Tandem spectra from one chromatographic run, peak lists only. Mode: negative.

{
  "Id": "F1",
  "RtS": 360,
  "peaks": [[304.0,15],[318.0,38],[339.2,21],[358.4,49],[366.4,100],[409.3,74],[443.3,51],[454.0,31],[531.3,28],[805.6,33]]
}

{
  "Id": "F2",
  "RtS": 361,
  "peaks": [[320.0,48],[342.6,55],[359.0,100],[403.3,42],[427.0,48],[502.9,18],[513.8,24],[775.8,64],[779.3,15],[804.5,21]]
}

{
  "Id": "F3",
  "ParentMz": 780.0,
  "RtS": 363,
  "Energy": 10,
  "peaks": [[306.3,52],[383.0,37],[423.0,36],[522.8,37],[555.9,38],[615.9,37],[739.9,42],[759.8,55],[761.9,62],[779.8,100]]
}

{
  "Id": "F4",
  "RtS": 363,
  "peaks": [[303.2,26],[314.6,32],[319.0,26],[342.0,28],[358.8,100],[471.9,47],[532.2,32],[540.4,32],[611.5,28],[777.6,39]]
}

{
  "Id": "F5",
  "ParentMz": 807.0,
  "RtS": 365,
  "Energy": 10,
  "peaks": [[419.0,48],[522.9,47],[542.9,63],[562.9,51],[578.9,52],[602.9,77],[642.9,55],[666.9,59],[786.9,82],[806.8,100]]
}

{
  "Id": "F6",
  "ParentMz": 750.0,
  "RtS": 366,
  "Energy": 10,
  "peaks": [[445.9,31],[452.0,35],[465.9,32],[516.0,24],[545.9,35],[569.8,26],[609.9,24],[689.8,48],[709.9,43],[749.9,100]]
}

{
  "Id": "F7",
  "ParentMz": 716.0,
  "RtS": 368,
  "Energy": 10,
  "peaks": [[379.0,25],[418.9,29],[435.9,34],[490.0,31],[511.9,30],[552.0,39],[595.9,30],[655.9,60],[675.9,30],[715.9,100]]
}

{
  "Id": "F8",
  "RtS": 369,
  "peaks": [[319.3,5],[342.8,6],[358.7,100],[379.9,9],[384.0,6],[399.1,17],[404.9,12],[426.7,8],[779.5,17],[805.1,22]]
}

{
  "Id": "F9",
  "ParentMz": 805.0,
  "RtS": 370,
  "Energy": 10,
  "peaks": [[303.0,56],[540.9,63],[580.9,59],[591.0,52],[600.9,52],[621.0,82],[640.9,54],[744.4,65],[764.9,52],[804.8,100]]
}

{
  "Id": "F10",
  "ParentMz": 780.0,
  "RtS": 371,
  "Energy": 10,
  "peaks": [[420.9,49],[494.0,54],[576.0,100],[615.8,41],[620.0,64],[656.0,67],[719.8,87],[759.8,64],[779.8,46],[780.3,41]]
}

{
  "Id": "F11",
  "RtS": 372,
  "peaks": [[302.8,40],[321.7,56],[339.2,40],[358.7,76],[376.0,60],[462.8,100],[541.9,48],[751.5,48],[776.4,72],[876.4,40]]
}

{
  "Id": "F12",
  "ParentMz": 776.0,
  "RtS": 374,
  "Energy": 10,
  "peaks": [[451.9,37],[468.0,41],[483.9,41],[551.9,59],[571.9,40],[676.0,51],[716.4,48],[755.9,46],[758.1,40],[775.9,100]]
}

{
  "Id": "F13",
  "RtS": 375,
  "peaks": [[303.0,48],[314.2,60],[400.0,36],[408.3,56],[419.0,72],[427.3,36],[463.8,100],[490.2,60],[765.0,72],[778.5,80]]
}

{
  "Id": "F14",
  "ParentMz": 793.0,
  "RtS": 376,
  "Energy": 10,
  "peaks": [[342.9,77],[478.9,75],[516.9,65],[588.9,92],[629.0,97],[652.9,90],[712.9,67],[732.9,70],[752.8,73],[792.9,100]]
}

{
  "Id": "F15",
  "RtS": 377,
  "peaks": [[340.9,100],[359.4,85],[418.9,35],[481.0,52],[530.2,32],[539.9,27],[724.3,60],[777.0,73],[806.6,30],[933.2,38]]
}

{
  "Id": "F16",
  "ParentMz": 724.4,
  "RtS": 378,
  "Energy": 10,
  "peaks": [[172.1,66],[377.0,58],[420.9,43],[432.9,45],[452.9,59],[520.9,58],[540.9,100],[580.9,82],[583.9,50],[664.9,83]]
}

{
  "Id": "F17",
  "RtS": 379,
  "peaks": [[314.0,21],[334.0,14],[358.5,100],[401.5,12],[406.2,19],[417.5,32],[456.9,25],[531.0,14],[743.2,14],[777.0,35]]
}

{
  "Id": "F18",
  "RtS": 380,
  "peaks": [[320.5,100],[341.6,67],[372.4,23],[390.7,30],[446.6,40],[462.8,27],[514.6,40],[540.6,30],[779.9,50],[804.5,40]]
}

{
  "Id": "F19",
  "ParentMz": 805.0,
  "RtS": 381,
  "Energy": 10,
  "peaks": [[392.9,45],[444.9,41],[453.0,72],[459.0,41],[496.9,45],[552.9,43],[604.9,55],[620.8,88],[655.0,52],[804.8,100]]
}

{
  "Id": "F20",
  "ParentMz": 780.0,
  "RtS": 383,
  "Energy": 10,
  "peaks": [[310.0,36],[448.0,26],[515.9,34],[566.0,30],[575.9,41],[595.9,27],[635.9,39],[719.9,31],[759.8,50],[779.9,100]]
}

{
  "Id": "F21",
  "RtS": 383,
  "peaks": [[323.0,46],[359.3,100],[384.0,17],[398.0,26],[405.3,70],[465.5,24],[488.8,74],[500.8,22],[618.4,26],[804.7,52]]
}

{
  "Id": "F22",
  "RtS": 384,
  "peaks": [[314.9,33],[322.3,39],[342.8,31],[358.9,83],[367.5,22],[406.0,22],[432.8,25],[531.4,100],[558.5,33],[734.4,28]]
}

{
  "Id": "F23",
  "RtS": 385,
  "peaks": [[301.9,39],[314.8,43],[342.0,96],[344.5,87],[358.9,87],[409.8,100],[490.4,74],[573.0,78],[744.7,57],[804.2,91]]
}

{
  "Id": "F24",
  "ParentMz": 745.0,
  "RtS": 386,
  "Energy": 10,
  "peaks": [[501.0,30],[520.9,37],[540.9,28],[560.9,31],[580.9,30],[600.9,31],[664.9,31],[684.9,38],[724.9,35],[744.8,100]]
}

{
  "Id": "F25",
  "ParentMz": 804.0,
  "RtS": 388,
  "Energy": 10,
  "peaks": [[281.2,73],[317.1,82],[356.9,48],[437.0,43],[475.9,42],[480.2,81],[743.9,41],[744.4,97],[783.9,52],[803.8,100]]
}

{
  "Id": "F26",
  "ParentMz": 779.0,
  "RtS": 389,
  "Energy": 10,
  "peaks": [[474.9,44],[486.9,44],[510.9,43],[534.9,69],[554.9,50],[575.0,54],[594.9,35],[678.9,36],[758.8,51],[778.9,100]]
}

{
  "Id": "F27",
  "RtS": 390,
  "peaks": [[314.8,57],[321.3,100],[339.0,85],[358.8,85],[378.9,52],[403.4,52],[454.0,37],[634.8,43],[667.5,48],[690.7,30]]
}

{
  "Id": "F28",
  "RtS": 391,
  "peaks": [[301.4,30],[335.0,30],[358.8,62],[387.7,35],[392.9,35],[428.9,75],[509.4,35],[667.7,100],[719.0,60],[806.4,27]]
}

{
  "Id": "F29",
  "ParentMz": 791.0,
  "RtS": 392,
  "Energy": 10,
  "peaks": [[353.0,49],[484.9,54],[526.9,74],[566.9,56],[586.9,64],[650.9,52],[670.9,66],[730.9,100],[750.9,61],[790.9,62]]
}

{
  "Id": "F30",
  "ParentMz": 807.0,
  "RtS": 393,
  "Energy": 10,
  "peaks": [[502.9,100],[523.0,47],[562.9,56],[602.9,67],[623.0,63],[642.9,61],[686.8,53],[746.9,62],[786.9,47],[806.8,70]]
}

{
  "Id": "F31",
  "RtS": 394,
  "peaks": [[320.7,76],[342.0,32],[358.9,100],[380.8,65],[428.1,41],[440.5,70],[451.0,43],[456.7,68],[540.5,76],[778.4,54]]
}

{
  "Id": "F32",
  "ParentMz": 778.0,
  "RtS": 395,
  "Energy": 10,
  "peaks": [[367.0,24],[447.9,23],[480.2,28],[533.9,29],[553.9,46],[574.0,22],[613.9,32],[717.9,22],[718.4,100],[777.9,25]]
}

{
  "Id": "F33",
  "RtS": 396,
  "peaks": [[358.7,46],[383.0,32],[399.6,73],[422.2,68],[428.0,32],[534.0,32],[718.9,57],[778.1,95],[805.1,100],[852.2,41]]
}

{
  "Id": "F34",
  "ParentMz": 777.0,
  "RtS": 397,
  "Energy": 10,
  "peaks": [[337.0,29],[452.9,41],[528.9,38],[572.9,45],[592.9,66],[676.9,50],[717.3,33],[736.9,41],[756.9,59],[776.9,100]]
}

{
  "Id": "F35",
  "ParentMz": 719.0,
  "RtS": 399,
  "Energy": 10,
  "peaks": [[410.9,40],[446.8,27],[488.9,31],[514.9,51],[552.9,39],[578.9,41],[598.9,31],[678.9,30],[698.9,30],[718.9,100]]
}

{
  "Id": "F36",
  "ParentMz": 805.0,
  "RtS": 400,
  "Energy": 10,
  "peaks": [[456.9,44],[480.9,46],[489.0,58],[518.9,46],[537.0,84],[552.9,44],[580.9,100],[600.9,54],[660.9,52],[804.8,72]]
}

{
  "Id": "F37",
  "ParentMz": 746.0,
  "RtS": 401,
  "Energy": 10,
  "peaks": [[312.5,59],[368.0,57],[418.0,62],[449.9,100],[480.0,57],[489.2,59],[545.9,57],[566.0,86],[626.0,64],[746.0,86]]
}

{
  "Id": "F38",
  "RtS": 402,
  "peaks": [[313.3,7],[427.1,2],[457.0,1],[511.7,4],[667.7,100]]
}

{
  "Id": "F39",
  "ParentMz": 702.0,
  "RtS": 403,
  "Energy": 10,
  "peaks": [[256.2,32],[438.0,38],[445.2,39],[496.0,43],[498.0,51],[499.9,35],[601.8,48],[621.9,37],[641.9,45],[701.9,100]]
}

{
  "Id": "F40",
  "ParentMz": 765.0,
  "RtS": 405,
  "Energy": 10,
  "peaks": [[402.9,19],[425.0,36],[428.9,17],[447.1,22],[496.9,23],[500.9,26],[576.9,17],[619.0,24],[729.2,100],[764.9,29]]
}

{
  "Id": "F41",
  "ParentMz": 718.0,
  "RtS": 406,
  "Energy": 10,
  "peaks": [[344.0,39],[389.1,55],[453.9,57],[503.9,45],[510.0,72],[533.0,38],[533.9,43],[658.0,45],[697.8,36],[717.9,100]]
}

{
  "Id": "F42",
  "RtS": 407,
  "peaks": [[314.9,6],[321.2,13],[359.2,37],[376.0,5],[442.0,11],[478.0,9],[496.5,11],[512.0,19],[518.9,14],[667.7,100]]
}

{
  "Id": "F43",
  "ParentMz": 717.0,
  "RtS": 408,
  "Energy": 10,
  "peaks": [[341.0,43],[375.1,43],[376.9,42],[464.9,66],[479.0,41],[532.9,56],[656.9,63],[676.9,43],[696.8,58],[716.9,100]]
}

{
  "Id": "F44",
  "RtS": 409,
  "peaks": [[316.8,56],[359.0,51],[386.5,28],[400.2,74],[445.1,36],[540.4,33],[668.0,56],[691.1,51],[779.2,87],[805.0,100]]
}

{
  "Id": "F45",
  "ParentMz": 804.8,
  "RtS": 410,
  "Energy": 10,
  "peaks": [[255.2,65],[281.2,43],[406.9,31],[480.3,21],[506.2,25],[553.0,20],[581.0,22],[744.4,100],[764.8,28],[804.9,40]]
}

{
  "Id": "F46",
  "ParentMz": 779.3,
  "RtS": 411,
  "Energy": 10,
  "peaks": [[255.2,79],[301.3,88],[388.9,75],[462.9,100],[480.2,83],[505.0,75],[539.0,75],[556.9,62],[568.9,75],[594.8,79]]
}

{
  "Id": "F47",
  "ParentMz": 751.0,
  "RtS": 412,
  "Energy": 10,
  "peaks": [[313.0,45],[411.0,64],[414.9,35],[462.9,51],[506.9,64],[526.9,45],[567.0,37],[584.9,48],[646.9,49],[750.9,100]]
}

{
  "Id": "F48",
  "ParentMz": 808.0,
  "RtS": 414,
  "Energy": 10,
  "peaks": [[314.0,38],[322.0,32],[366.0,29],[368.0,40],[537.8,26],[583.9,62],[603.9,23],[707.9,31],[767.9,36],[807.9,100]]
}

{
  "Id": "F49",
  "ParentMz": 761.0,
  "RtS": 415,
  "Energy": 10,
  "peaks": [[469.0,37],[514.9,42],[536.9,51],[552.9,37],[576.9,47],[580.8,43],[660.9,41],[680.9,44],[740.9,65],[760.8,100]]
}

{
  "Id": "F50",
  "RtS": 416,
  "peaks": [[322.2,68],[339.2,64],[359.2,64],[389.5,95],[398.6,100],[405.2,100],[445.4,68],[532.0,82],[579.7,64],[778.5,100]]
}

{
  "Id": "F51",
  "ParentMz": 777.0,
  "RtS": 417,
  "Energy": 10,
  "peaks": [[323.1,100],[341.1,50],[439.0,52],[552.8,58],[570.8,52],[612.8,64],[616.9,72],[696.8,73],[756.8,77],[776.8,91]]
}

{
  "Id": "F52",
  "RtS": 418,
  "peaks": [[313.9,41],[318.9,32],[359.0,57],[372.0,32],[418.9,22],[444.0,32],[468.8,27],[499.7,32],[779.0,100],[806.0,76]]
}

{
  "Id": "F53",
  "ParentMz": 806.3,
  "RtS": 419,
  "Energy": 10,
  "peaks": [[255.2,63],[282.2,20],[283.2,17],[396.9,18],[508.2,25],[522.1,23],[621.8,18],[678.0,20],[745.8,19],[746.4,100]]
}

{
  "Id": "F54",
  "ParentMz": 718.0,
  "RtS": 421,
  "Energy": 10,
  "peaks": [[337.0,83],[368.0,52],[368.9,65],[434.1,57],[553.9,98],[577.9,63],[617.8,89],[637.9,70],[697.9,83],[718.2,100]]
}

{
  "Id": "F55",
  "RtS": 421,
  "peaks": [[302.3,25],[358.8,100],[378.2,40],[457.4,75],[485.4,83],[499.1,50],[699.0,25],[744.7,54],[778.0,85],[805.8,85]]
}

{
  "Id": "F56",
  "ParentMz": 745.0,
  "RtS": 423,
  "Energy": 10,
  "peaks": [[378.9,57],[420.9,49],[431.0,45],[466.2,45],[558.9,49],[604.9,66],[641.0,70],[684.9,93],[724.8,74],[744.8,100]]
}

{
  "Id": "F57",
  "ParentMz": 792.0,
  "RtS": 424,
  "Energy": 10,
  "peaks": [[351.9,23],[404.0,24],[467.0,23],[552.0,29],[566.0,28],[587.9,29],[627.9,32],[692.0,31],[751.8,55],[791.8,100]]
}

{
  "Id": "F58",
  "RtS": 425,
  "peaks": [[325.0,100],[358.9,50],[371.6,30],[400.2,85],[457.5,27],[468.4,73],[500.2,37],[731.0,40],[778.7,50],[804.4,42]]
}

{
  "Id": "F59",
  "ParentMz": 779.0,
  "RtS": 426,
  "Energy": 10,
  "peaks": [[255.2,61],[307.0,40],[329.1,40],[534.9,44],[554.9,43],[659.2,36],[678.9,48],[690.9,38],[738.9,35],[778.9,100]]
}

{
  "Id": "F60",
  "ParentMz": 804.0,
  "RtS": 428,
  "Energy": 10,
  "peaks": [[255.2,55],[281.3,42],[357.9,10],[364.9,22],[480.2,15],[506.3,19],[619.9,22],[703.8,15],[743.5,13],[744.4,100]]
}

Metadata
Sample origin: Mus musculus
Acquired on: ABI Sciex 5500 QTrap
Sample: method: precursor scan 255, negative mode, C18; time: embryonic day 18.5; genotype: wild type; material: embryonic eye lens; sample source: Eye lens tissue; chromatography: Reversed phase; Thermo Accucore C18 (100 x 4.6mm, 2um)
Study: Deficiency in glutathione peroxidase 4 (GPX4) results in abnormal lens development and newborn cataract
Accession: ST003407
